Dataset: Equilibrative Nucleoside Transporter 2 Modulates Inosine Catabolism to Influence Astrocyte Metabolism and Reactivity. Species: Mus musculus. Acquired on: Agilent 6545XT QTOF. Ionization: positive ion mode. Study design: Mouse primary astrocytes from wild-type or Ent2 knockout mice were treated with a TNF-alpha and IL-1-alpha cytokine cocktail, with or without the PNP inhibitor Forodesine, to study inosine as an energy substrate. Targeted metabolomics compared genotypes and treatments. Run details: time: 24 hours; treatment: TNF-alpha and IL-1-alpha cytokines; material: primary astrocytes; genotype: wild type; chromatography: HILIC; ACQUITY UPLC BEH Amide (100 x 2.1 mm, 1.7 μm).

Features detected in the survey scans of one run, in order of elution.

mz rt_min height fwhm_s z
393.285 2.20 2.6e2 5 -
86.990 2.21 9.0e2 6 -
170.044 2.21 8.8e2 5 -
157.043 2.21 7.0e2 6 -
70.065 2.22 1.2e3 7 -
107.049 2.22 1.1e3 7 -
144.011 2.22 4.8e2 6 -
190.014 2.22 4.7e2 8 -
199.090 2.22 3.9e2 5 -
210.050 2.22 3.8e2 4 -
179.078 2.22 3.5e2 2 -
112.076 2.22 3.4e2 3 -
139.032 2.22 3.2e2 2 -
77.038 2.22 1.4e3 8 -
91.054 2.22 8.5e2 13 -
242.131 2.22 5.1e2 6 -
149.058 2.22 4.9e2 2 -
169.061 2.22 3.3e2 4 -
79.054 2.23 1.1e3 8 -
81.070 2.23 9.4e2 45 -
96.922 2.23 7.1e2 12 -
247.074 2.24 1.0e3 8 -
93.070 2.24 8.6e2 21 -
89.042 2.24 6.1e2 8 -
130.065 2.24 5.7e2 5 -
83.085 2.24 4.7e2 18 -
140.126 2.24 4.2e2 42 -
297.154 2.24 3.8e2 5 -
119.086 2.24 3.7e2 9 -
131.049 2.25 9.2e2 6 -
372.007 2.25 6.1e2 4 -
303.010 2.25 5.7e2 5 -
235.020 2.25 4.9e2 6 -
180.102 2.25 3.7e2 8 -
142.122 2.25 3.1e2 6 -
146.060 2.26 9.2e2 8 -
131.069 2.26 3.4e2 8 -
249.060 2.26 2.4e2 3 -
228.194 2.26 2.3e2 2 -
132.080 2.27 1.1e3 7 -
240.043 2.27 5.8e2 4 -
156.077 2.27 4.1e2 4 -
105.070 2.27 3.7e2 5 -
106.065 2.27 3.6e2 7 -
112.094 2.27 2.9e2 7 -
168.065 2.27 9.7e2 6 -
95.060 2.27 8.4e2 7 -
253.075 2.27 7.4e2 5 -
125.060 2.27 4.4e2 8 -
392.195 2.27 4.2e2 4 -
118.065 2.27 4.0e2 5 -
227.094 2.27 3.9e2 4 -
114.893 2.27 3.8e2 8 -
205.096 2.28 6.8e2 7 -
144.080 2.28 3.9e2 5 -
447.344 2.29 3.9e2 4 -
111.080 2.30 8.1e2 8 -
111.044 2.30 5.5e2 42 -
165.091 2.30 3.2e2 6 -
184.180 2.30 2.9e2 5 -
223.976 2.31 1.1e3 43 -
139.075 2.31 6.0e2 26 -
250.986 2.31 4.1e2 19 -
125.096 2.31 3.7e2 3 -
165.054 2.32 4.3e2 17 -
393.286 2.32 3.5e2 32 -
243.129 2.32 2.6e2 5 -
326.091 2.32 5.9e2 10 -
74.096 2.32 3.3e2 3 -
94.065 2.32 3.1e2 6 -
257.069 2.32 3.0e2 3 -
71.086 2.32 2.9e2 4 -
380.117 2.33 4.0e2 8 -
253.127 2.33 2.9e2 2 -
242.125 2.34 9.0e2 9 -
355.117 2.34 8.7e2 10 -
141.091 2.34 4.1e2 18 -
155.107 2.34 3.9e2 23 -
215.137 2.34 3.5e2 4 -
219.043 2.35 8.4e2 5 -
137.070 2.35 2.9e2 3 -
386.083 2.36 1.1e3 9 -
100.039 2.36 8.6e2 5 -
291.070 2.36 8.1e2 13 -
101.070 2.36 5.0e2 5 -
307.044 2.36 4.9e2 12 -
173.037 2.36 4.1e2 3 -
247.055 2.36 4.0e2 4 -
129.101 2.36 3.9e2 10 -
59.049 2.36 2.9e2 4 -
196.006 2.37 1.3e3 4 -
246.066 2.37 1.2e3 4 -
240.077 2.37 1.1e3 4 -
213.032 2.37 7.1e2 5 -
168.011 2.37 6.8e2 4 -
250.080 2.37 6.5e2 5 -
395.089 2.37 6.3e2 9 -
102.000 2.37 4.8e2 4 -
173.075 2.37 4.0e2 2 -
216.080 2.37 3.0e2 2 -
188.037 2.37 2.7e2 2 -
170.026 2.37 1.3e3 5 -
204.116 2.37 1.1e3 4 -
306.048 2.37 7.2e2 5 -
228.097 2.37 6.4e2 6 -
127.075 2.37 6.1e2 16 -
222.084 2.37 5.9e2 4 -
98.006 2.37 5.3e2 4 -
199.054 2.37 5.1e2 4 -
126.001 2.37 4.6e2 3 -
170.128 2.37 4.2e2 2 -
162.021 2.37 3.9e2 3 -
322.022 2.38 4.5e2 4 -
156.048 2.38 4.3e2 4 -
233.058 2.39 5.2e2 9 -
82.998 2.39 5.0e2 27 -
196.169 2.39 4.7e2 24 -
158.050 2.39 4.0e2 3 -
140.102 2.39 3.1e2 4 -
130.159 2.40 8.4e2 40 -
124.076 2.40 6.4e2 5 -
159.059 2.40 5.5e2 3 -
292.095 2.40 4.0e2 2 -
324.006 2.40 3.5e2 3 -
154.085 2.40 3.3e2 7 -
169.096 2.41 1.0e3 3 -
90.054 2.41 8.3e2 4 -
202.106 2.41 7.9e2 5 -
122.096 2.41 4.2e2 17 -
109.075 2.42 8.2e2 17 -
160.900 2.42 4.9e2 8 -
184.096 2.42 4.6e2 5 -
421.328 2.42 4.5e2 40 -
118.122 2.42 4.0e2 13 -
176.066 2.42 2.7e2 5 -
85.910 2.42 5.2e2 46 -
95.024 2.42 3.9e2 9 -
88.039 2.42 2.7e2 3 -
142.122 2.43 3.2e2 4 -
266.074 2.44 4.9e2 10 -
144.927 2.45 1.0e3 9 -
143.026 2.45 8.6e2 6 -
124.025 2.46 5.0e2 24 -
269.056 2.46 3.5e2 2 -
165.054 2.46 2.6e2 2 -
269.161 2.47 5.1e2 5 -
193.121 2.47 4.3e2 23 -
288.288 2.47 2.4e2 10 -
209.053 2.47 7.6e2 4 -
111.055 2.47 3.6e2 5 -
314.077 2.47 3.5e2 3 -
162.013 2.48 6.4e2 2 -
169.061 2.48 4.6e2 8 -
110.096 2.49 1.3e3 23 -
147.168 2.49 6.5e2 15 -
95.008 2.49 6.0e2 9 -
156.028 2.49 5.5e2 3 -
143.081 2.49 4.0e2 2 -
229.063 2.49 3.7e2 7 -
198.196 2.50 1.4e3 16 -
292.095 2.50 8.6e2 4 -
169.086 2.50 7.8e2 22 -
93.033 2.50 6.1e2 3 -
113.115 2.50 5.3e2 14 -
80.050 2.50 4.0e2 15 -
183.002 2.51 1.1e3 3 -
96.080 2.51 1.1e3 43 -
99.044 2.51 1.0e3 36 -
115.076 2.51 1.0e3 40 -
141.010 2.51 1.0e3 4 -
107.049 2.51 9.5e2 5 -
155.007 2.51 8.5e2 3 -
121.101 2.51 7.2e2 44 -
337.141 2.51 5.7e2 11 -
171.021 2.51 5.0e2 7 -
108.080 2.51 4.9e2 25 -
148.039 2.51 4.1e2 7 -
117.056 2.51 4.0e2 3 -
59.049 2.51 2.9e2 3 -
330.232 2.51 2.7e2 4 -
81.913 2.51 2.6e2 4 -
77.038 2.52 1.2e3 12 -
94.041 2.52 1.2e3 4 -
201.098 2.52 1.1e3 4 -
125.015 2.52 1.1e3 5 -
95.086 2.52 1.1e3 39 -
106.066 2.52 1.0e3 4 -
91.054 2.52 9.6e2 11 -
155.026 2.52 8.9e2 5 -
167.107 2.52 8.7e2 43 -
182.002 2.52 5.6e2 6 -
275.979 2.52 5.5e2 6 -
99.099 2.52 5.4e2 19 -
118.041 2.52 4.5e2 2 -
108.055 2.52 4.3e2 5 -
228.005 2.52 4.1e2 9 -
497.021 2.52 4.1e2 3 -
184.180 2.52 3.8e2 13 -
353.115 2.52 3.8e2 2 -
95.049 2.52 3.1e2 4 -
